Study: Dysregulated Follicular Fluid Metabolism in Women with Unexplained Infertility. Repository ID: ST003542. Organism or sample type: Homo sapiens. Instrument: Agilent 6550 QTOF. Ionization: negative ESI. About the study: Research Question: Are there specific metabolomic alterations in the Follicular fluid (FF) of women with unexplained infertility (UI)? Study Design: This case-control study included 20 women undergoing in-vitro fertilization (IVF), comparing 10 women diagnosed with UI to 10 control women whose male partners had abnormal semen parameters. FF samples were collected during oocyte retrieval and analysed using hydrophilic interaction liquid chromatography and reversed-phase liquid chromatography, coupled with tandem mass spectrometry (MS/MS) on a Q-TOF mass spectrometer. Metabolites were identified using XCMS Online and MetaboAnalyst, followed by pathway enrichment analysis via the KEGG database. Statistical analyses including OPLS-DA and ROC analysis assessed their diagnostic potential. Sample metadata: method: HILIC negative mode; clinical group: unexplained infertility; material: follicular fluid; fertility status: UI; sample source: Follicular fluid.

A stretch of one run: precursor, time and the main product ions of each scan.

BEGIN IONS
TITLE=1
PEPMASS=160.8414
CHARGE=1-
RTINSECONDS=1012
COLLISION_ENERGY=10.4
143.2655 34
160.8434 100
END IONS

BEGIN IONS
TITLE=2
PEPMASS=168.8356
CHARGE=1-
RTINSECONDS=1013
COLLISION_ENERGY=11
124.9100 16
125.0231 23
132.0014 28
144.0208 14
168.8344 100
END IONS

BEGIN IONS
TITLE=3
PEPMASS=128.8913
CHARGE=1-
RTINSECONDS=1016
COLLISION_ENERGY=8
124.8791 28
128.8934 100
END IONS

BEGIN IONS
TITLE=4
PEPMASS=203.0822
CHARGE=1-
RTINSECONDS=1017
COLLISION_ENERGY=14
116.0483 49
117.0485 26
125.8648 58
130.0404 42
142.0711 32
143.0558 36
159.1296 13
166.8026 40
166.8397 100
168.8609 37
183.1196 9
184.9737 17
186.8775 34
203.0795 57
END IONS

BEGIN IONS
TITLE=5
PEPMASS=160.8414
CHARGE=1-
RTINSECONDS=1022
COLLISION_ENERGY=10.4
160.8158 37
160.8429 100
END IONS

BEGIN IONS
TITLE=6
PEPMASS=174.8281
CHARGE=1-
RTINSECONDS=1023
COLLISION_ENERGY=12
101.0003 14
103.0230 21
119.0129 100
121.0144 17
130.9630 40
132.9713 28
134.0015 55
145.0172 37
145.0533 2
174.8254 93
END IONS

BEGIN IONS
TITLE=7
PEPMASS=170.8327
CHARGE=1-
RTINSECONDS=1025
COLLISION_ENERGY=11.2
170.8328 100
171.0213 17
END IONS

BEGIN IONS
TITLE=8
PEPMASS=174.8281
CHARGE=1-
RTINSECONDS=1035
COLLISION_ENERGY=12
101.0041 20
102.9697 64
102.9881 35
105.0005 17
118.9892 17
119.0167 37
130.9473 19
130.9679 25
133.0331 64
136.9510 12
141.8644 18
142.9988 13
145.0296 11
146.0083 12
157.0216 10
157.9032 15
174.8282 100
END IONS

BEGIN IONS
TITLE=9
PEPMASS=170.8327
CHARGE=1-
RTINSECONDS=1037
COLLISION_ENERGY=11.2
118.9970 32
130.9648 60
136.9353 18
152.8910 13
154.9169 30
170.8322 100
END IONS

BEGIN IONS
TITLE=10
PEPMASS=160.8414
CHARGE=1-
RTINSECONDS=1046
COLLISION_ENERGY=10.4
160.8378 100
END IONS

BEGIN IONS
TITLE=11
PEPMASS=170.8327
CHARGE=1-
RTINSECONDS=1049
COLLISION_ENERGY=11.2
118.9391 27
119.0159 11
136.9369 26
154.9347 24
170.8341 100
END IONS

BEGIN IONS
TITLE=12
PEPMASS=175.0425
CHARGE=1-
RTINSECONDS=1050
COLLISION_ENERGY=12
101.0026 11
102.9847 12
104.0358 3
104.9826 4
116.9223 4
117.0033 6
118.0527 5
119.0114 17
130.9670 20
130.9873 2
131.9693 4
132.9515 7
132.9758 7
133.9125 5
140.9947 1
143.0158 18
147.0129 5
156.9257 1
157.9436 2
159.8926 9
175.0435 100
END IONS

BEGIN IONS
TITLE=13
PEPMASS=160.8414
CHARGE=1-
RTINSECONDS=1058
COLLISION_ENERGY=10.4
160.8394 100
END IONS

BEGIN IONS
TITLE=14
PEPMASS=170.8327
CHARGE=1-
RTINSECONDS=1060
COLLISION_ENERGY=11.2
101.0039 25
119.0138 10
132.9954 10
136.9312 22
139.1136 5
170.8338 100
END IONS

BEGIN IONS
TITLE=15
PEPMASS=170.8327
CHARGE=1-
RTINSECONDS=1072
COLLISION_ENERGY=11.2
122.9497 31
126.8773 18
130.0318 28
154.9445 20
170.8323 100
END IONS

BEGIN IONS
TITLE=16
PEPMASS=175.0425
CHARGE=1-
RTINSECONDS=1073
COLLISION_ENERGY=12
100.9934 8
101.0039 14
102.0070 19
102.9701 9
102.9888 2
117.0334 9
118.9924 9
119.0134 47
120.0205 16
130.9461 20
130.9591 16
130.9834 1
132.9873 2
133.0285 11
134.9743 7
139.8725 10
143.0044 20
145.0258 10
160.8452 6
175.0399 100
END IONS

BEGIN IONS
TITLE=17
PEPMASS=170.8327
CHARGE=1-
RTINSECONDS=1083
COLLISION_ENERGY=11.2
102.9661 52
119.0042 24
128.9523 37
136.9355 37
154.9083 13
154.9278 29
154.9473 100
END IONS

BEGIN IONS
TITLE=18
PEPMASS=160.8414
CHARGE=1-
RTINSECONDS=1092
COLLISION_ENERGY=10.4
160.6773 8
160.8419 100
161.0968 3
161.3400 8
END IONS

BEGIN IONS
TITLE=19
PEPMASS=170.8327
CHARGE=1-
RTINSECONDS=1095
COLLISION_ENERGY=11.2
111.0707 13
119.0194 15
136.9368 100
141.0030 16
END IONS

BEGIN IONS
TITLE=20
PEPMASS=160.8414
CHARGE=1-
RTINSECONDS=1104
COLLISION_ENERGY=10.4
119.0498 9
160.8413 100
END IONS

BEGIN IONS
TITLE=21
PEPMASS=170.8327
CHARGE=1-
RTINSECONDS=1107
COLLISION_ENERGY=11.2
100.9933 5
125.8808 5
126.9538 5
136.9424 14
137.8722 6
154.9083 2
154.9256 7
154.9473 17
170.8338 100
END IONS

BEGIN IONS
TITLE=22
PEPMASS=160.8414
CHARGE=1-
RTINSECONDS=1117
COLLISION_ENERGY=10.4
108.0757 5
118.0300 28
160.8414 100
END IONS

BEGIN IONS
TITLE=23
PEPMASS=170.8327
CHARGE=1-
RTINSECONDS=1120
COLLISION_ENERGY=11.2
104.9889 14
116.9963 13
124.0132 18
136.9383 22
154.8894 9
154.9217 19
154.9452 40
170.8336 100
END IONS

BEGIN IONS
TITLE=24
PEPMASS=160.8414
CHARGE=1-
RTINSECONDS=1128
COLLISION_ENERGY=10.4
116.8978 12
118.9169 25
160.8423 100
END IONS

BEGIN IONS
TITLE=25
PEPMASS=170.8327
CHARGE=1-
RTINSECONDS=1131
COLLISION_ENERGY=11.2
112.9080 11
113.8943 22
116.9852 13
126.9421 6
130.9642 6
140.9416 27
145.0671 9
170.8330 100
END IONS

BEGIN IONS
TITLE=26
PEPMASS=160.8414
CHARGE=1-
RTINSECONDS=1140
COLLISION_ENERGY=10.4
160.8385 100
END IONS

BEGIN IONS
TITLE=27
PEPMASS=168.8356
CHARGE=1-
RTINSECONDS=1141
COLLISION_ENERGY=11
124.9611 12
127.8484 8
130.9919 21
131.0669 30
132.8710 15
132.8949 3
134.8692 28
136.8619 15
139.0046 52
150.9598 23
168.8393 100
END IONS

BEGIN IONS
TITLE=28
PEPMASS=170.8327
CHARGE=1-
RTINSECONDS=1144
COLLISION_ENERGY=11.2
104.9933 19
127.8696 25
134.8529 37
136.8599 57
136.8989 29
154.8997 100
170.8310 15
END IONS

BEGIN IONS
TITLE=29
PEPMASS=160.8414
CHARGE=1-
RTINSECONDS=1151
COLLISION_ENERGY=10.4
125.8755 8
142.9200 7
145.8947 4
160.8413 100
END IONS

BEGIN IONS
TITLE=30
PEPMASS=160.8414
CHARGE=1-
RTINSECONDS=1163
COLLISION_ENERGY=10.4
118.0300 10
124.8907 9
160.8409 100
END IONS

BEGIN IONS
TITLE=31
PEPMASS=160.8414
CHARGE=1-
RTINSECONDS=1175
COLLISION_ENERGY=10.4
143.8662 19
160.8411 100
END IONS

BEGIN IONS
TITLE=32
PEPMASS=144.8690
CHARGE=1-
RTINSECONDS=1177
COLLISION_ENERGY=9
102.9130 13
108.8130 4
144.8692 100
END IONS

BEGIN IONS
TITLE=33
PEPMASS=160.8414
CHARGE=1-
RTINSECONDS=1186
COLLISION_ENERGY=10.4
116.9242 6
118.0270 30
118.8978 17
129.8379 14
143.8495 13
143.8665 28
160.8412 100
END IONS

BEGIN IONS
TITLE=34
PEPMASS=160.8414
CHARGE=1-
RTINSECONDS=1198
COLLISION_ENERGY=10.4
118.8979 11
119.0042 2
143.8510 12
160.8419 100
END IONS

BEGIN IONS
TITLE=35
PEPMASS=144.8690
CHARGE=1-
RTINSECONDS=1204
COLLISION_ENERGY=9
100.1378 18
100.9522 96
118.0111 12
144.8668 100
END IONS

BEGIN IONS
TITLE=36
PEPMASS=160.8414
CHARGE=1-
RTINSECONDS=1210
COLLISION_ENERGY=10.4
118.0190 45
118.9245 55
125.8632 40
160.8383 100
END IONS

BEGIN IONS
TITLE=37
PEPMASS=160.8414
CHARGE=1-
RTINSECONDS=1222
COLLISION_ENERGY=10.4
100.0300 22
118.0301 100
143.8495 33
END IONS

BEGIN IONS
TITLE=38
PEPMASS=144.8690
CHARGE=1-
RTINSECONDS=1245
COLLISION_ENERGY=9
102.0212 11
102.0354 33
127.0430 35
144.8677 100
END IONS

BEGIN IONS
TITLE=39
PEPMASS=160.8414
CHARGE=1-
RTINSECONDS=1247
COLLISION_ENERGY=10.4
114.9937 33
124.8869 24
143.8511 13
160.8421 100
END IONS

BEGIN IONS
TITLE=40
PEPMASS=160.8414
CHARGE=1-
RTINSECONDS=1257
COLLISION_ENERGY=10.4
116.9167 9
160.8412 100
END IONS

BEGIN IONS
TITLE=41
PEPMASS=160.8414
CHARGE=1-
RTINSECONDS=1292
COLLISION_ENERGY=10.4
118.0300 16
143.8388 14
160.8419 100
END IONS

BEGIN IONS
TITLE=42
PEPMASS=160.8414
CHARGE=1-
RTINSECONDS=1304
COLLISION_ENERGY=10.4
118.0290 39
120.9376 8
160.8414 100
END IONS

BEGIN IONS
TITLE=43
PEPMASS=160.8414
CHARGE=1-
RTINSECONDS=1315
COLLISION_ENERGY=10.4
116.8828 8
118.0308 10
118.9967 22
120.9340 15
129.8686 7
135.1244 19
136.0353 6
160.8414 100
END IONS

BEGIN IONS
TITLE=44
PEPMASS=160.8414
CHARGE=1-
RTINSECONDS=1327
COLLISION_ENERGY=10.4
160.8413 100
END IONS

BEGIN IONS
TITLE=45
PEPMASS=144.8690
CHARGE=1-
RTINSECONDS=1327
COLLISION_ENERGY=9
102.0353 20
118.0263 42
126.9891 30
144.8699 100
END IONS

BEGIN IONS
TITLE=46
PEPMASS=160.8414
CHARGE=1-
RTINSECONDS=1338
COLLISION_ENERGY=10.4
144.8620 11
160.8409 100
END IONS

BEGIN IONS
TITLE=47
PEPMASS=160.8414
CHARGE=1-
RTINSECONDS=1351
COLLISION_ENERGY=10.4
118.0196 10
131.6335 17
160.8379 100
END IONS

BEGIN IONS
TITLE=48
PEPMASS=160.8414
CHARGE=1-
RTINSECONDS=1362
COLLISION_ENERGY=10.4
116.9285 33
125.8611 14
127.8460 7
160.8423 100
END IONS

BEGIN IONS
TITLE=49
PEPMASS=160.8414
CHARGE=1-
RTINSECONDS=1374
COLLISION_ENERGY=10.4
117.0238 7
118.9095 23
125.8637 18
143.8503 4
144.8689 14
160.8410 100
END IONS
